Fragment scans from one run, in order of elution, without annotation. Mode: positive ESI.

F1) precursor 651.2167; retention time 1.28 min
    '216.9335': 13
    '222.8137': 10
    '235.1024': 11
    '254.9946': 12
    '337.1053': 100
    '338.1054': 46
    '424.8765': 11
    '473.9211': 9
    '514.8892': 11
    '554.2467': 10

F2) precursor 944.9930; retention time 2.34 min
    '204.0862': 85
    '243.0843': 100
    '353.9543': 78
    '481.9471': 85
    '538.2833': 71
    '546.7840': 67
    '734.9431': 65
    '794.9789': 74
    '831.1158': 61
    '899.8325': 71

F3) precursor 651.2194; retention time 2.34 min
    '125.0756': 14
    '148.0646': 14
    '185.0867': 14
    '209.0975': 12
    '249.1057': 14
    '302.9971': 15
    '332.8279': 14
    '337.1084': 100
    '338.1172': 17
    '339.1166': 16

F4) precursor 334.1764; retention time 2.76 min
    '105.0358': 41
    '110.0710': 24
    '120.0840': 48
    '141.1025': 25
    '149.0610': 100
    '150.0651': 26
    '173.1304': 15
    '187.1450': 19
    '263.1413': 18
    '268.1357': 15

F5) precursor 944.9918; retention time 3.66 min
    '101.0821': 72
    '339.1168': 57
    '403.2384': 57
    '415.1523': 52
    '514.2443': 60
    '639.2781': 58
    '760.8568': 53
    '826.3666': 77
    '877.2874': 60
    '944.9962': 100

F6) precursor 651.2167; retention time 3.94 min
    '89.0315': 10
    '98.0435': 9
    '130.0651': 12
    '159.0940': 16
    '210.1278': 11
    '284.1480': 9
    '336.1763': 12
    '337.1058': 100
    '338.1088': 23
    '388.2204': 10

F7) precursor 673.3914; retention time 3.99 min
    '201.1182': 17
    '211.1455': 22
    '217.1354': 28
    '241.2129': 17
    '263.1390': 100
    '264.1451': 24
    '341.0448': 16
    '436.8666': 19
    '473.2737': 24
    '558.2688': 16

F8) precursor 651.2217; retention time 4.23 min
    '159.0932': 20
    '187.1477': 13
    '259.0831': 14
    '333.1544': 13
    '337.1056': 100
    '338.1091': 41
    '369.1783': 15
    '416.9239': 14
    '471.1423': 13
    '544.1887': 13

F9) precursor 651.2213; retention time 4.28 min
    '59.0331': 14
    '69.0537': 15
    '121.0295': 12
    '217.0768': 17
    '263.9886': 13
    '337.1043': 100
    '338.1103': 40
    '338.2130': 12
    '390.9196': 13
    '416.2747': 13

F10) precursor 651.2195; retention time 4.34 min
    '176.0670': 11
    '201.1212': 18
    '227.1039': 12
    '239.8997': 11
    '298.8078': 10
    '336.8766': 13
    '337.1049': 100
    '338.1077': 27
    '453.3010': 12
    '460.1234': 10

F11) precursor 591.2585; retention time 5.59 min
    '107.0514': 30
    '149.0774': 16
    '161.0990': 47
    '176.1065': 22
    '313.0795': 17
    '383.2609': 17
    '437.1897': 18
    '511.3374': 36
    '580.9019': 19
    '591.2566': 100

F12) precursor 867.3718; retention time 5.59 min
    '437.1952': 14
    '453.1674': 100
    '454.1734': 33
    '455.1663': 24
    '456.1750': 11
    '489.2186': 8
    '510.2493': 7
    '511.1207': 7
    '551.1342': 8
    '559.8013': 7

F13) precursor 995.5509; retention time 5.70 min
    '176.0723': 14
    '216.1829': 13
    '325.2454': 17
    '415.1160': 12
    '481.2931': 13
    '509.2243': 13
    '509.2777': 100
    '510.2715': 27
    '512.2899': 13
    '604.3559': 13

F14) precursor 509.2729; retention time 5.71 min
    '107.0514': 6
    '133.1060': 5
    '188.1199': 5
    '254.1160': 7
    '263.1401': 6
    '328.9015': 6
    '337.1010': 6
    '347.2142': 6
    '348.0703': 7
    '509.2747': 100

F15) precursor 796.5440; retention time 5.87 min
    '147.1252': 20
    '308.9568': 16
    '360.4009': 16
    '362.7898': 18
    '393.1948': 19
    '448.8002': 17
    '511.2766': 16
    '677.0056': 17
    '748.5098': 18
    '796.5468': 100

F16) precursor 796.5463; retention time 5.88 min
    '85.0336': 51
    '120.0910': 42
    '149.1064': 59
    '159.0438': 47
    '175.1081': 42
    '314.1388': 50
    '477.8580': 44
    '482.8682': 43
    '704.8230': 50
    '796.5511': 100

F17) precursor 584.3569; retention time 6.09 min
    '140.0746': 14
    '264.0432': 15
    '481.2593': 19
    '482.2694': 18
    '525.0504': 19
    '525.2803': 100
    '526.2792': 70
    '527.2908': 16
    '544.3596': 14
    '584.3576': 15

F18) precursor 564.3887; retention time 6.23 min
    '92.0635': 12
    '104.1096': 100
    '132.1023': 24
    '133.1027': 15
    '135.1224': 12
    '301.9079': 10
    '325.2880': 12
    '337.1070': 10
    '562.3773': 19
    '564.3856': 50

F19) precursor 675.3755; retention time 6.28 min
    '83.0491': 5
    '156.1813': 5
    '169.1258': 5
    '234.1917': 5
    '365.1384': 7
    '479.2323': 6
    '507.2222': 5
    '507.2894': 5
    '508.2283': 8
    '675.3773': 100

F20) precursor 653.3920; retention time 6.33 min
    '119.0888': 19
    '149.0481': 16
    '176.0272': 14
    '267.0429': 15
    '337.1061': 100
    '338.1105': 28
    '343.1328': 15
    '396.1957': 16
    '403.2458': 14
    '536.3525': 21

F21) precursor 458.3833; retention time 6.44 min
    '99.0439': 10
    '125.9084': 11
    '138.0939': 10
    '236.1498': 13
    '271.1287': 10
    '292.2701': 10
    '332.0305': 10
    '360.2195': 11
    '373.7103': 14
    '458.3854': 100

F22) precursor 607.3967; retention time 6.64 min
    '155.0803': 11
    '203.1160': 11
    '207.8144': 11
    '301.1418': 100
    '302.1430': 18
    '313.0403': 11
    '329.2459': 19
    '330.2480': 20
    '337.1023': 11
    '371.1667': 12

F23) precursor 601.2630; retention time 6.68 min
    '95.0860': 7
    '145.0060': 8
    '270.9872': 10
    '280.1808': 7
    '288.9897': 7
    '327.2284': 10
    '406.7776': 7
    '550.7038': 7
    '598.3539': 7
    '601.2620': 100

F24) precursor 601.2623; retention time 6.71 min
    '81.0326': 8
    '151.0813': 8
    '184.0825': 9
    '230.0185': 9
    '270.9910': 11
    '301.1379': 15
    '329.0775': 8
    '542.3626': 8
    '599.3486': 13
    '601.2606': 100

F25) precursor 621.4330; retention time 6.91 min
    '79.0550': 15
    '135.0860': 15
    '149.1354': 15
    '215.1450': 19
    '222.0454': 15
    '453.0379': 15
    '584.6631': 17
    '585.6922': 16
    '619.4304': 20
    '621.4315': 100

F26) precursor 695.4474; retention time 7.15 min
    '121.1016': 23
    '207.1188': 27
    '250.1639': 22
    '337.1002': 31
    '338.1142': 23
    '357.2416': 66
    '358.2462': 46
    '363.2996': 24
    '365.1363': 35
    '695.4529': 100

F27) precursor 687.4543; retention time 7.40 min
    '81.0737': 15
    '105.0736': 15
    '147.1186': 14
    '205.1665': 15
    '226.9567': 15
    '319.2233': 19
    '337.1053': 22
    '355.2267': 100
    '356.2336': 20
    '357.2344': 16

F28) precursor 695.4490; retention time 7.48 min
    '83.0491': 13
    '109.0306': 13
    '109.0700': 13
    '255.1624': 13
    '489.2775': 13
    '551.4321': 15
    '607.4092': 19
    '677.4347': 17
    '693.4330': 34
    '695.4459': 100

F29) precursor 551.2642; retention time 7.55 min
    '111.0458': 21
    '115.0797': 14
    '121.0754': 12
    '173.0963': 14
    '248.1026': 13
    '477.2457': 12
    '492.6933': 12
    '533.2578': 26
    '534.2607': 31
    '551.2678': 100

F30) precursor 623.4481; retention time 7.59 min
    '140.0771': 11
    '146.1165': 11
    '163.1130': 12
    '228.1532': 11
    '337.0997': 13
    '369.2997': 12
    '593.4401': 12
    '595.4163': 11
    '621.4309': 11
    '623.4467': 100

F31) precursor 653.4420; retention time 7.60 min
    '157.1043': 10
    '187.1177': 10
    '189.0696': 10
    '213.1293': 10
    '244.1576': 11
    '299.1924': 11
    '337.1048': 100
    '338.1078': 28
    '339.2884': 10
    '554.3582': 11

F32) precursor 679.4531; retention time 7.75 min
    '349.2184': 18
    '350.2141': 12
    '351.2107': 6
    '365.1322': 6
    '365.1456': 8
    '394.3326': 8
    '395.3352': 8
    '527.2960': 6
    '677.4387': 59
    '679.4540': 100

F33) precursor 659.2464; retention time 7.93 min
    '85.0666': 17
    '110.1064': 16
    '128.0633': 17
    '527.2305': 15
    '551.2131': 24
    '599.2291': 20
    '600.2280': 20
    '627.2241': 30
    '628.2170': 17
    '659.2491': 100

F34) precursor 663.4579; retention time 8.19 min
    '148.0161': 6
    '168.1242': 6
    '198.9925': 6
    '273.1880': 6
    '285.2177': 6
    '345.7891': 6
    '661.2810': 6
    '661.3577': 7
    '661.4469': 41
    '663.4597': 100

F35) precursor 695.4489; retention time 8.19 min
    '337.1035': 29
    '457.2962': 48
    '471.3041': 40
    '493.3287': 39
    '499.3047': 31
    '521.3226': 32
    '551.3325': 100
    '565.3523': 32
    '693.4675': 62
    '695.4395': 53

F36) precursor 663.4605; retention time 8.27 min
    '228.1652': 15
    '235.1356': 17
    '328.9840': 16
    '337.1066': 52
    '338.1019': 19
    '353.3104': 29
    '580.2733': 15
    '580.2814': 18
    '661.4429': 39
    '663.4554': 100

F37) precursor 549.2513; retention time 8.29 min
    '216.0879': 16
    '476.2207': 50
    '477.2256': 35
    '477.2672': 34
    '503.2406': 58
    '504.2484': 24
    '505.2413': 14
    '521.2533': 52
    '522.2570': 32
    '549.2503': 100

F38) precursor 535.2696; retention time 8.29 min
    '131.0521': 7
    '142.0982': 10
    '433.2108': 8
    '447.2095': 18
    '448.2325': 8
    '461.2309': 8
    '463.2858': 9
    '507.2737': 8
    '508.2767': 8
    '535.2701': 100

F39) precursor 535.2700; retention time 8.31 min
    '181.0924': 7
    '188.0542': 6
    '337.1011': 6
    '362.3790': 8
    '363.3897': 7
    '435.2555': 8
    '447.2187': 11
    '506.2302': 9
    '507.2697': 35
    '535.2697': 100

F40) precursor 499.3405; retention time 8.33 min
    '133.1241': 15
    '135.1167': 9
    '151.0124': 18
    '152.0113': 10
    '168.0377': 15
    '179.0838': 10
    '192.9984': 10
    '197.1546': 11
    '213.0509': 11
    '499.3386': 100

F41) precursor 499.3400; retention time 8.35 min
    '149.0991': 13
    '151.0101': 18
    '151.0765': 10
    '168.0414': 12
    '177.0857': 12
    '421.1190': 12
    '445.3771': 10
    '497.2262': 11
    '497.2815': 19
    '499.3397': 100

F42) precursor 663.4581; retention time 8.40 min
    '232.0701': 8
    '233.1524': 8
    '304.9826': 8
    '329.2295': 7
    '347.1913': 8
    '375.2049': 9
    '381.3038': 9
    '533.3666': 12
    '661.4451': 63
    '663.4551': 100

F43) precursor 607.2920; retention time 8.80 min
    '147.0817': 4
    '215.1394': 5
    '447.2216': 4
    '461.2409': 5
    '473.2271': 4
    '547.2673': 29
    '548.2770': 18
    '549.2785': 4
    '579.3049': 4
    '607.2935': 100

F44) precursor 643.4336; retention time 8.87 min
    '151.0838': 12
    '197.0820': 12
    '208.2060': 17
    '211.1461': 13
    '261.1573': 14
    '329.1643': 12
    '366.1670': 16
    '478.3838': 12
    '500.4796': 12
    '643.4315': 100

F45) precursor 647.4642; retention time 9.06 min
    '163.1739': 11
    '242.8455': 12
    '243.0345': 11
    '289.1048': 12
    '337.1028': 29
    '520.5117': 14
    '520.5601': 12
    '644.4333': 26
    '645.4355': 34
    '647.4631': 100

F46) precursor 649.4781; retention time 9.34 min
    '137.0563': 14
    '149.0578': 14
    '178.0956': 16
    '184.8906': 22
    '196.8672': 16
    '337.1053': 100
    '371.1591': 14
    '378.2851': 16
    '647.4603': 67
    '649.4811': 58

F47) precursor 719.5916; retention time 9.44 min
    '147.0214': 13
    '165.0890': 13
    '193.1366': 13
    '266.9163': 13
    '276.6917': 14
    '335.1928': 14
    '441.3567': 15
    '619.5495': 15
    '660.5190': 100
    '661.5233': 70

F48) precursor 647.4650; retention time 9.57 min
    '140.9041': 11
    '151.1303': 11
    '187.0770': 11
    '232.0430': 13
    '284.8083': 12
    '337.1094': 28
    '517.3739': 14
    '518.3703': 12
    '645.4479': 27
    '647.4606': 100

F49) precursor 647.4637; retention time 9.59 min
    '112.0821': 23
    '133.1035': 19
    '158.9710': 19
    '184.0792': 22
    '194.1406': 19
    '337.1031': 65
    '517.3659': 28
    '560.3744': 26
    '645.4443': 39
    '647.4641': 100

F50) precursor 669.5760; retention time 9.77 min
    '132.0665': 18
    '134.0708': 15
    '236.2392': 100
    '237.2451': 32
    '241.1418': 14
    '311.2389': 16
    '367.2919': 14
    '520.5100': 14
    '633.5566': 14
    '669.5739': 13

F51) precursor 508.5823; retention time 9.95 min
    '80.9503': 15
    '139.0790': 17
    '142.9478': 15
    '147.0142': 17
    '184.8957': 15
    '207.1017': 14
    '222.1167': 21
    '262.0994': 15
    '303.1804': 14
    '508.5815': 100

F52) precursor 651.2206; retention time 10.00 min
    '45.9352': 17
    '107.0841': 13
    '172.1247': 12
    '191.1059': 12
    '316.8326': 13
    '337.1050': 100
    '338.1069': 17
    '397.0666': 15
    '445.2571': 13
    '537.2712': 13

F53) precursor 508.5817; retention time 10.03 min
    '123.0410': 8
    '158.9687': 9
    '179.1080': 9
    '184.8890': 9
    '246.9395': 9
    '259.1121': 8
    '281.1005': 9
    '365.1259': 8
    '409.1958': 9
    '508.5810': 100

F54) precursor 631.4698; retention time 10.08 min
    '205.0402': 11
    '209.0774': 11
    '221.0308': 12
    '226.9480': 11
    '226.9899': 11
    '243.0254': 15
    '261.8581': 13
    '371.1900': 11
    '518.9065': 11
    '631.4685': 100

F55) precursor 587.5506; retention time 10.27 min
    '109.1016': 14
    '158.9666': 13
    '205.1189': 15
    '209.0791': 14
    '215.0671': 14
    '339.2127': 13
    '360.2056': 15
    '374.0189': 15
    '579.0027': 15
    '587.5519': 100

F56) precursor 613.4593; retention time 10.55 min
    '117.0757': 28
    '195.1002': 45
    '209.0803': 33
    '243.2238': 22
    '254.2585': 23
    '282.2847': 24
    '337.1027': 29
    '393.1355': 24
    '413.2790': 25
    '613.4592': 100

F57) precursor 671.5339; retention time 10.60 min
    '169.1597': 12
    '262.1158': 12
    '273.1458': 13
    '283.2635': 15
    '301.1077': 13
    '311.1552': 12
    '355.1674': 12
    '362.2451': 12
    '383.1965': 13
    '671.5341': 100

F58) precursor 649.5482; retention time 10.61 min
    '151.0792': 14
    '209.9293': 15
    '216.9347': 15
    '218.9261': 14
    '234.2217': 70
    '337.1071': 100
    '338.1112': 26
    '356.9753': 15
    '500.4990': 16
    '631.5363': 16

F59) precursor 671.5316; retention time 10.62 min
    '87.0507': 12
    '175.0949': 12
    '197.0541': 13
    '304.1399': 13
    '311.2940': 13
    '322.7262': 19
    '377.1922': 13
    '669.2538': 12
    '669.5745': 13
    '671.5352': 100

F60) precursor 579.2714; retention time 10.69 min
    '107.0885': 13
    '121.0690': 12
    '142.9383': 29
    '164.9228': 100
    '184.1012': 13
    '192.1905': 13
    '219.0997': 13
    '237.1062': 12
    '380.1519': 13
    '541.4061': 12

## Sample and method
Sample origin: Porites
Instrument: maXis
Study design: Coral (Porites) samples were collected to allow 3D visualization of the coral metabolome.
Material: coral tissue
Dataset: 3D Coral Metabolomics
